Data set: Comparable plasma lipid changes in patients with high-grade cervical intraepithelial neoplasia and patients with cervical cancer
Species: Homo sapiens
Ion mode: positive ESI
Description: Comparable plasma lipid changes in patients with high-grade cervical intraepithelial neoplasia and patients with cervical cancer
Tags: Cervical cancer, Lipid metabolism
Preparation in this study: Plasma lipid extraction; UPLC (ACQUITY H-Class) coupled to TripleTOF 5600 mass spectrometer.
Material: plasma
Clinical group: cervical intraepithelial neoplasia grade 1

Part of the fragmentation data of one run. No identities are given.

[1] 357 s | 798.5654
BEGIN PEAKS
798.573 / 100
780.560 / 40
780.549 / 80
780.537 / 40
780.517 / 19
391.271 / 19
88.112 / 10
END PEAKS

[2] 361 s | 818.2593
BEGIN PEAKS
818.270 / 87
818.258 / 87
818.249 / 100
59.062 / 12
END PEAKS

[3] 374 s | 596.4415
BEGIN PEAKS
596.448 / 100
596.442 / 100
579.470 / 65
417.363 / 100
END PEAKS

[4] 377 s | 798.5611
BEGIN PEAKS
798.567 / 64
798.551 / 100
780.551 / 26
780.543 / 16
780.523 / 10
391.278 / 5
END PEAKS

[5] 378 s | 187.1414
BEGIN PEAKS
187.142 / 100
169.963 / 51
145.096 / 67
128.091 / 16
128.040 / 16
127.985 / 16
127.076 / 16
127.007 / 16
105.917 / 16
104.991 / 33
88.024 / 16
88.018 / 16
60.086 / 16
55.068 / 16
END PEAKS

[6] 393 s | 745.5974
BEGIN PEAKS
745.594 / 100
59.059 / 6
END PEAKS

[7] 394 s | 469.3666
BEGIN PEAKS
469.370 / 58
469.361 / 100
452.144 / 4
451.237 / 4
425.874 / 4
425.157 / 7
424.831 / 4
423.984 / 4
411.185 / 4
410.275 / 4
409.291 / 4
401.369 / 4
59.061 / 4
57.073 / 4
END PEAKS

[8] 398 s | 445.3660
BEGIN PEAKS
445.369 / 50
445.360 / 40
428.377 / 100
428.369 / 30
341.008 / 30
185.121 / 30
59.074 / 20
59.062 / 60
END PEAKS

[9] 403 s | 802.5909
BEGIN PEAKS
802.601 / 77
802.593 / 90
802.581 / 100
784.607 / 16
784.595 / 43
784.583 / 32
784.571 / 35
784.547 / 16
184.075 / 8
END PEAKS

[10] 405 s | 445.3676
BEGIN PEAKS
445.372 / 100
428.377 / 100
185.117 / 28
59.067 / 28
59.062 / 43
END PEAKS

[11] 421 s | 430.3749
BEGIN PEAKS
430.380 / 55
430.371 / 100
60.066 / 4
59.070 / 4
END PEAKS

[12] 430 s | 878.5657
BEGIN PEAKS
878.560 / 100
184.073 / 6
END PEAKS

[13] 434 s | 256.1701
BEGIN PEAKS
256.171 / 33
239.155 / 45
239.150 / 100
239.144 / 50
214.170 / 11
196.916 / 11
133.088 / 11
127.087 / 11
59.058 / 5
END PEAKS

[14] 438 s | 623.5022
BEGIN PEAKS
623.504 / 69
623.497 / 100
95.089 / 4
END PEAKS

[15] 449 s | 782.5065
BEGIN PEAKS
782.516 / 67
782.508 / 91
782.500 / 100
720.518 / 14
697.529 / 14
697.506 / 14
END PEAKS

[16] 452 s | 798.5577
BEGIN PEAKS
798.562 / 100
798.550 / 92
718.587 / 8
184.067 / 4
END PEAKS

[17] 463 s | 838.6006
BEGIN PEAKS
838.606 / 100
838.594 / 91
780.577 / 36
780.569 / 36
780.553 / 82
780.545 / 59
780.537 / 63
780.529 / 58
780.521 / 23
780.513 / 23
END PEAKS

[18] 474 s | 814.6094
BEGIN PEAKS
814.620 / 94
814.608 / 78
756.583 / 31
756.560 / 85
756.552 / 69
756.544 / 100
756.536 / 46
756.525 / 23
754.517 / 8
731.537 / 7
END PEAKS

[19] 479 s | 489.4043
BEGIN PEAKS
489.409 / 100
431.350 / 5
429.134 / 5
416.379 / 5
402.281 / 5
59.061 / 17
58.910 / 5
END PEAKS

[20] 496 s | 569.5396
BEGIN PEAKS
569.539 / 81
569.532 / 100
59.063 / 3
END PEAKS

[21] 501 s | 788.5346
BEGIN PEAKS
788.540 / 100
788.532 / 95
730.559 / 10
730.513 / 16
END PEAKS

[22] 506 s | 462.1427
BEGIN PEAKS
462.144 / 100
462.138 / 80
445.128 / 60
445.119 / 64
445.101 / 27
443.740 / 10
429.094 / 23
429.086 / 20
429.071 / 13
341.019 / 20
END PEAKS

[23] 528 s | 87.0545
BEGIN PEAKS
87.057 / 100
87.052 / 33
70.036 / 4
69.073 / 4
69.036 / 4
59.062 / 4
59.057 / 4
59.050 / 7
END PEAKS

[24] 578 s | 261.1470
BEGIN PEAKS
242.959 / 50
219.991 / 50
203.116 / 50
201.940 / 50
200.970 / 100
200.061 / 50
187.151 / 50
186.134 / 50
182.972 / 50
160.002 / 50
159.989 / 50
149.017 / 50
117.071 / 50
114.057 / 50
END PEAKS

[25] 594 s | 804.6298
BEGIN PEAKS
804.637 / 63
804.625 / 86
746.600 / 25
746.585 / 54
746.577 / 61
746.569 / 100
746.542 / 60
END PEAKS

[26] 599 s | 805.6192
BEGIN PEAKS
805.623 / 100
805.611 / 86
747.577 / 66
747.554 / 49
END PEAKS

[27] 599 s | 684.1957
BEGIN PEAKS
684.196 / 100
684.189 / 76
429.079 / 8
END PEAKS

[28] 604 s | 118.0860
BEGIN PEAKS
118.088 / 100
118.085 / 90
101.121 / 10
100.116 / 10
86.101 / 31
86.099 / 26
86.092 / 16
76.040 / 10
72.080 / 16
58.069 / 16
END PEAKS

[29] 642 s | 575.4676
BEGIN PEAKS
575.475 / 100
493.279 / 4
493.031 / 4
490.278 / 4
484.837 / 4
471.288 / 4
444.957 / 4
413.274 / 4
59.060 / 26
END PEAKS

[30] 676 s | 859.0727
BEGIN PEAKS
859.076 / 44
859.064 / 58
808.594 / 58
808.577 / 100
808.561 / 86
786.568 / 28
END PEAKS

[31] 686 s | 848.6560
BEGIN PEAKS
848.665 / 100
848.657 / 81
790.628 / 43
790.604 / 58
786.597 / 47
786.589 / 39
END PEAKS

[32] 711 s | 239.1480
BEGIN PEAKS
239.148 / 100
221.082 / 5
211.154 / 5
197.126 / 5
197.108 / 5
197.094 / 5
177.107 / 10
170.083 / 10
151.102 / 10
133.085 / 31
133.080 / 10
89.065 / 16
84.087 / 16
END PEAKS

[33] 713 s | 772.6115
BEGIN PEAKS
772.614 / 99
772.607 / 100
755.583 / 11
184.078 / 5
END PEAKS

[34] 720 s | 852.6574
BEGIN PEAKS
852.665 / 88
852.648 / 87
794.628 / 20
794.616 / 45
794.608 / 55
794.600 / 55
794.592 / 79
794.584 / 100
794.576 / 52
END PEAKS

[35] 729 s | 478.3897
BEGIN PEAKS
478.396 / 100
478.387 / 95
297.227 / 5
297.210 / 5
289.207 / 5
277.071 / 5
241.149 / 5
238.157 / 5
223.067 / 5
147.024 / 5
88.120 / 37
88.118 / 47
88.115 / 79
88.107 / 16
END PEAKS

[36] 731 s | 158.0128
BEGIN PEAKS
158.013 / 100
98.985 / 7
98.980 / 37
98.976 / 48
98.971 / 20
98.969 / 11
98.952 / 4
97.991 / 4
54.990 / 2
END PEAKS

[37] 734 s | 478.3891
BEGIN PEAKS
371.100 / 12
88.118 / 44
88.112 / 100
88.110 / 50
END PEAKS

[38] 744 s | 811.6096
BEGIN PEAKS
811.622 / 94
811.614 / 100
811.601 / 67
753.553 / 25
END PEAKS

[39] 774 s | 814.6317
BEGIN PEAKS
814.636 / 100
787.675 / 8
184.067 / 4
END PEAKS

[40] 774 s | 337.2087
BEGIN PEAKS
337.212 / 98
337.207 / 98
59.068 / 47
59.061 / 100
58.888 / 11
END PEAKS

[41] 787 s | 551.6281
BEGIN PEAKS
551.632 / 100
542.906 / 4
530.943 / 4
495.412 / 4
493.338 / 4
493.269 / 4
491.971 / 4
476.254 / 4
464.268 / 4
450.277 / 4
432.013 / 4
411.291 / 4
59.060 / 4
END PEAKS

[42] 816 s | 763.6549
BEGIN PEAKS
763.660 / 100
763.644 / 66
719.954 / 2
719.025 / 2
711.694 / 2
703.920 / 2
59.064 / 2
END PEAKS

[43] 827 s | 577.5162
BEGIN PEAKS
577.522 / 90
577.512 / 100
575.724 / 5
59.068 / 2
END PEAKS

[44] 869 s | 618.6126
BEGIN PEAKS
618.617 / 100
618.606 / 100
577.403 / 13
93.074 / 6
END PEAKS

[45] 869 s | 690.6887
BEGIN PEAKS
690.691 / 100
690.684 / 88
59.065 / 7
END PEAKS

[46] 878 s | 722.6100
BEGIN PEAKS
722.616 / 100
722.604 / 55
671.567 / 22
369.362 / 50
369.357 / 83
369.349 / 39
369.340 / 22
END PEAKS

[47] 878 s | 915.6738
BEGIN PEAKS
915.672 / 90
915.664 / 100
853.626 / 11
END PEAKS

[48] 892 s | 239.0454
BEGIN PEAKS
239.048 / 79
239.044 / 83
180.994 / 25
179.030 / 54
179.026 / 100
179.022 / 66
138.005 / 29
138.000 / 29
137.995 / 17
133.082 / 17
END PEAKS

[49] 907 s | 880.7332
BEGIN PEAKS
880.742 / 100
880.722 / 97
863.701 / 6
END PEAKS

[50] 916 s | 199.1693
BEGIN PEAKS
199.170 / 35
199.166 / 25
158.020 / 30
158.011 / 100
158.004 / 20
157.972 / 20
157.093 / 10
111.118 / 25
98.973 / 20
END PEAKS

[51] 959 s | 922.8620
BEGIN PEAKS
922.921 / 16
922.883 / 65
922.874 / 75
922.861 / 100
922.844 / 86
922.836 / 74
922.818 / 53
922.780 / 20
922.763 / 12
922.728 / 20
922.690 / 20
922.677 / 16
922.664 / 16
922.647 / 20
END PEAKS

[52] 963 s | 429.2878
BEGIN PEAKS
429.284 / 100
59.061 / 24
END PEAKS

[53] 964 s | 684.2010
BEGIN PEAKS
684.201 / 100
429.082 / 9
END PEAKS

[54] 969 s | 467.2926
BEGIN PEAKS
467.293 / 72
467.287 / 100
450.112 / 15
409.173 / 15
END PEAKS

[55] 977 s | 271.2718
BEGIN PEAKS
271.272 / 100
253.220 / 24
59.056 / 12
END PEAKS

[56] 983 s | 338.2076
BEGIN PEAKS
338.212 / 100
280.182 / 6
60.068 / 12
60.061 / 6
59.063 / 44
57.076 / 6
END PEAKS

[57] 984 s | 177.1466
BEGIN PEAKS
177.148 / 100
177.144 / 53
159.134 / 10
149.021 / 21
101.097 / 37
101.094 / 26
59.062 / 21
59.052 / 42
59.048 / 26
END PEAKS

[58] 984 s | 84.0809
BEGIN PEAKS
84.086 / 35
84.084 / 50
84.078 / 100
84.076 / 50
84.051 / 10
END PEAKS

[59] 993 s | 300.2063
BEGIN PEAKS
300.210 / 39
300.205 / 45
283.770 / 5
283.180 / 100
283.173 / 95
283.165 / 45
242.042 / 11
177.109 / 11
133.085 / 17
89.055 / 11
END PEAKS

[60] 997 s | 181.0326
BEGIN PEAKS
181.034 / 100
163.997 / 55
163.970 / 39
140.004 / 45
140.000 / 77
139.995 / 72
139.992 / 66
122.974 / 50
122.970 / 50
122.966 / 66
END PEAKS
